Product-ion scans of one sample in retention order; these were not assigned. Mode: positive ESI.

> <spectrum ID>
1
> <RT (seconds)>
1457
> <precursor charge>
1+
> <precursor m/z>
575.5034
121.1032; 49%
135.1577; 72%
149.1945; 57%
238.2953; 32%
263.2771; 75%
264.2642; 72%
293.3583; 41%
313.2491; 29%
319.3449; 84%
321.3815; 48%
339.3040; 54%
501.5369; 100%
547.2893; 30%
557.5790; 96%
END

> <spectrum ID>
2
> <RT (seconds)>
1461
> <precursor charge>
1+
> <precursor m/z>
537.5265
99.1305; 18%
123.0699; 11%
127.1498; 23%
137.1427; 9%
141.1111; 25%
155.0883; 28%
169.2037; 20%
183.2076; 9%
225.2285; 45%
239.2067; 24%
257.2322; 9%
263.2525; 32%
281.1560; 100%
297.2786; 55%
END

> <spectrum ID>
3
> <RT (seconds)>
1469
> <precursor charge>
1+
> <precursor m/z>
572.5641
131.0802; 7%
249.2720; 9%
415.3269; 16%
451.6856; 9%
457.5264; 6%
536.5281; 6%
537.6246; 42%
552.6865; 14%
554.3597; 21%
555.4384; 64%
556.3182; 24%
562.8635; 14%
564.0930; 18%
572.5583; 100%
END

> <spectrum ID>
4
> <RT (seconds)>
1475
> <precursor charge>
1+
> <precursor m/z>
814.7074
125.0005; 4%
129.1404; 5%
156.8929; 4%
184.0742; 100%
185.0777; 4%
264.2705; 19%
265.2735; 25%
266.2758; 6%
300.3050; 4%
313.6971; 4%
409.2491; 4%
434.9312; 4%
560.3165; 5%
595.4497; 4%
END

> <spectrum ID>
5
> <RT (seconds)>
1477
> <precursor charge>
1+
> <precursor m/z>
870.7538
184.0471; 12%
632.6261; 15%
650.5637; 8%
794.6374; 100%
810.8467; 3%
811.9376; 9%
812.6915; 28%
870.7596; 5%
END

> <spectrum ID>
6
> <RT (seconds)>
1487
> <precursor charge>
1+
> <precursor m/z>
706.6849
107.0584; 3%
115.9061; 3%
124.0916; 4%
128.9661; 4%
184.0743; 100%
215.1430; 4%
243.9155; 4%
327.3516; 4%
358.7501; 4%
377.8884; 4%
403.3787; 4%
415.9793; 4%
454.9954; 4%
489.1263; 4%
END

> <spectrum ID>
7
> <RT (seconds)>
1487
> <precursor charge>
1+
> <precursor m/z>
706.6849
184.1083; 82%
356.3633; 20%
387.1161; 20%
565.6129; 28%
579.3710; 30%
580.5385; 97%
630.6578; 46%
648.7298; 88%
649.9489; 19%
660.6385; 21%
670.6688; 23%
675.7380; 40%
688.7260; 100%
689.4637; 18%
END

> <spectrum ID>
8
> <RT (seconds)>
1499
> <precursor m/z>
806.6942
184.0045; 100%
184.9836; 19%
185.9822; 4%
787.6857; 6%
788.5996; 6%
END

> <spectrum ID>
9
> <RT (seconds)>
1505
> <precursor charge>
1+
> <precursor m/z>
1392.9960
521.6614; 9%
765.2770; 14%
817.1681; 15%
818.5209; 51%
826.7986; 37%
843.3596; 29%
844.5402; 100%
854.6523; 64%
874.3779; 18%
1120.8699; 25%
1137.8458; 20%
1305.5229; 55%
1374.1014; 24%
1375.1427; 63%
END

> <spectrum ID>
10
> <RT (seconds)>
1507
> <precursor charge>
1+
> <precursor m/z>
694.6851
380.7265; 10%
390.1741; 9%
409.7156; 12%
427.4294; 11%
451.3072; 14%
540.3394; 11%
554.4271; 10%
618.9108; 24%
634.6552; 14%
636.4185; 21%
658.6690; 14%
665.6691; 9%
676.6878; 100%
686.3555; 12%
END

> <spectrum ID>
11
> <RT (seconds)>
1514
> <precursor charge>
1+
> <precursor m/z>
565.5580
113.0616; 17%
127.1710; 29%
141.1026; 32%
155.1946; 46%
169.2068; 32%
183.1308; 37%
197.2369; 18%
211.2647; 13%
239.1874; 19%
253.3109; 56%
291.3587; 62%
297.2709; 58%
308.7463; 14%
309.3517; 100%
END

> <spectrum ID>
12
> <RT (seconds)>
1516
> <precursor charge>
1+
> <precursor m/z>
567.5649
141.1534; 28%
155.1441; 42%
169.1182; 27%
183.2327; 28%
184.2283; 36%
239.2101; 44%
253.1268; 62%
291.3113; 50%
292.3101; 64%
297.2527; 49%
298.2840; 86%
299.3729; 39%
309.3074; 63%
310.3295; 100%
END

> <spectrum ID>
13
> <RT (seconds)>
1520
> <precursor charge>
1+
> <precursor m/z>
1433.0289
824.6127; 59%
826.5975; 48%
839.4963; 42%
844.6449; 100%
853.4990; 53%
854.3837; 37%
857.7321; 63%
867.5308; 85%
868.6027; 39%
872.6553; 42%
885.6277; 59%
1191.3978; 72%
1364.7894; 51%
1415.1498; 61%
END

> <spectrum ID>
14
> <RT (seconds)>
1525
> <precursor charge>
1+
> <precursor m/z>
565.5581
127.1621; 20%
140.9630; 20%
155.1066; 29%
169.2030; 20%
183.2314; 25%
239.2354; 25%
253.2146; 42%
257.2657; 8%
282.3341; 8%
297.2843; 60%
309.2142; 100%
327.3308; 11%
547.6167; 10%
548.4296; 9%
END

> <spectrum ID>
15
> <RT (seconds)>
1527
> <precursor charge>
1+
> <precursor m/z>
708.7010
358.4216; 9%
380.4438; 7%
549.3931; 7%
584.6880; 6%
585.6716; 6%
607.6871; 6%
632.7148; 100%
648.6290; 18%
649.6520; 8%
650.5690; 54%
651.7230; 5%
661.7599; 6%
690.6818; 22%
691.4619; 10%
END

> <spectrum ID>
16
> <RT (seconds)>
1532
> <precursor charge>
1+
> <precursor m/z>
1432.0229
609.7412; 71%
718.3010; 22%
831.5577; 23%
839.5208; 66%
853.4847; 20%
857.6456; 100%
859.3002; 31%
871.5066; 49%
891.5244; 40%
897.4812; 35%
1128.3132; 26%
1371.3229; 71%
1373.4940; 21%
1414.2500; 85%
END

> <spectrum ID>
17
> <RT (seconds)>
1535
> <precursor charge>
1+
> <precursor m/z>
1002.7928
400.4799; 13%
476.3901; 14%
504.4466; 16%
605.7061; 16%
606.7009; 13%
657.7384; 22%
720.6187; 15%
738.5612; 63%
766.5995; 30%
819.8631; 17%
920.8248; 18%
967.6011; 19%
983.8115; 93%
984.8071; 100%
END

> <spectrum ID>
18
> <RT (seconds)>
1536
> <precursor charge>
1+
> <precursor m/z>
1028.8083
504.3751; 53%
522.3564; 18%
606.4993; 5%
746.7332; 27%
764.6138; 100%
845.9059; 12%
946.8373; 9%
968.2651; 9%
968.9403; 31%
969.8430; 19%
983.0463; 7%
998.8951; 27%
1010.0849; 7%
1010.9401; 13%
END

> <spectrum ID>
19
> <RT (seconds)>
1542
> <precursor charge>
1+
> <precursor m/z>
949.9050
132.0662; 2%
268.3013; 7%
338.3071; 16%
399.3600; 100%
400.3633; 3%
605.6012; 73%
606.6044; 4%
949.9061; 3%
END

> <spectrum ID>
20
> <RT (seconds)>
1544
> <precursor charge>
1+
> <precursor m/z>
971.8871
634.7906; 2%
841.0032; 5%
896.0717; 4%
940.0535; 100%
941.0309; 38%
954.0315; 4%
955.0740; 3%
END

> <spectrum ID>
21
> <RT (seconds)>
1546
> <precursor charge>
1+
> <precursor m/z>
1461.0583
839.3131; 15%
851.4285; 15%
853.5146; 62%
854.5353; 86%
858.5101; 18%
859.6771; 15%
867.6300; 43%
868.5935; 69%
871.5474; 100%
872.5981; 39%
885.2900; 84%
886.5149; 94%
899.4850; 38%
900.6427; 32%
END

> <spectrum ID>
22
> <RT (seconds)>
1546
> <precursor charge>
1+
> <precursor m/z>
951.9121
132.0662; 4%
184.0746; 2%
268.3012; 7%
269.3040; 6%
338.3065; 13%
339.3098; 16%
340.3131; 5%
399.3597; 76%
400.3629; 100%
401.3658; 36%
605.6003; 19%
606.6036; 68%
607.6070; 67%
951.9188; 9%
END

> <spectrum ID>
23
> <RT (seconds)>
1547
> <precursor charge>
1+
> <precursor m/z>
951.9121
268.3066; 3%
269.2851; 3%
399.4276; 57%
400.4010; 74%
401.4018; 29%
605.6968; 34%
606.6845; 100%
607.6470; 98%
933.8884; 5%
END

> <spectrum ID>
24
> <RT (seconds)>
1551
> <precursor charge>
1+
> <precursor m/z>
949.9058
146.9827; 14%
268.3015; 7%
338.3072; 16%
399.3603; 100%
605.6015; 73%
744.6988; 6%
766.6807; 10%
890.6732; 4%
949.9086; 4%
END

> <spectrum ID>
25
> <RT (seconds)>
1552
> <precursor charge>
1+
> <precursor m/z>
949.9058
399.3784; 44%
605.8407; 100%
766.6875; 5%
889.8564; 3%
890.6649; 26%
END

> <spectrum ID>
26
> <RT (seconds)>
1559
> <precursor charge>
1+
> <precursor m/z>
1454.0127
95.0863; 6%
176.9932; 4%
195.0033; 3%
256.9608; 9%
265.2553; 7%
274.9704; 100%
575.5056; 16%
576.5143; 4%
577.5205; 39%
603.5369; 43%
604.5382; 4%
605.5516; 11%
823.3396; 3%
877.5056; 5%
END

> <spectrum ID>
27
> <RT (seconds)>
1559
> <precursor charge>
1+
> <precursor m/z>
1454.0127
575.5331; 10%
576.5930; 3%
577.5314; 32%
603.5789; 33%
604.5271; 3%
605.5555; 11%
848.9124; 3%
849.5502; 31%
850.6429; 13%
851.5289; 82%
852.4747; 4%
877.4774; 100%
878.5966; 12%
879.5497; 31%
END

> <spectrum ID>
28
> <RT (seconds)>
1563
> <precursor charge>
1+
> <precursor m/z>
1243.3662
622.2322; 15%
623.2874; 16%
825.6484; 12%
881.2840; 17%
904.0142; 12%
905.6761; 12%
959.6138; 11%
1162.6565; 11%
1183.4625; 18%
1185.7437; 13%
1225.3815; 28%
1226.1489; 100%
1227.1031; 68%
1227.8895; 16%
END

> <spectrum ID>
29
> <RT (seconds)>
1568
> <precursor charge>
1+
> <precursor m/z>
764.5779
465.5060; 27%
493.4795; 100%
495.3674; 7%
519.4464; 21%
521.4856; 42%
547.4666; 37%
575.5500; 19%
603.5833; 4%
663.5919; 4%
706.6910; 3%
745.6531; 29%
746.6213; 38%
747.7057; 20%
748.6846; 3%
END

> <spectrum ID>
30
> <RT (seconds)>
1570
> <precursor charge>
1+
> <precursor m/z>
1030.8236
504.4189; 48%
748.5977; 19%
766.5575; 84%
847.7590; 12%
948.7271; 100%
962.8091; 28%
970.7616; 34%
971.7540; 35%
972.9068; 14%
987.0394; 14%
1000.8796; 20%
1011.9362; 17%
1012.6747; 35%
1013.7195; 16%
END

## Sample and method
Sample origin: Homo sapiens
Instrument: LTQ Orbitrap Velos
Sample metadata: time: 48 h; treatment: viral protein M plasmid; strain: HEK293T; material: cells
Title: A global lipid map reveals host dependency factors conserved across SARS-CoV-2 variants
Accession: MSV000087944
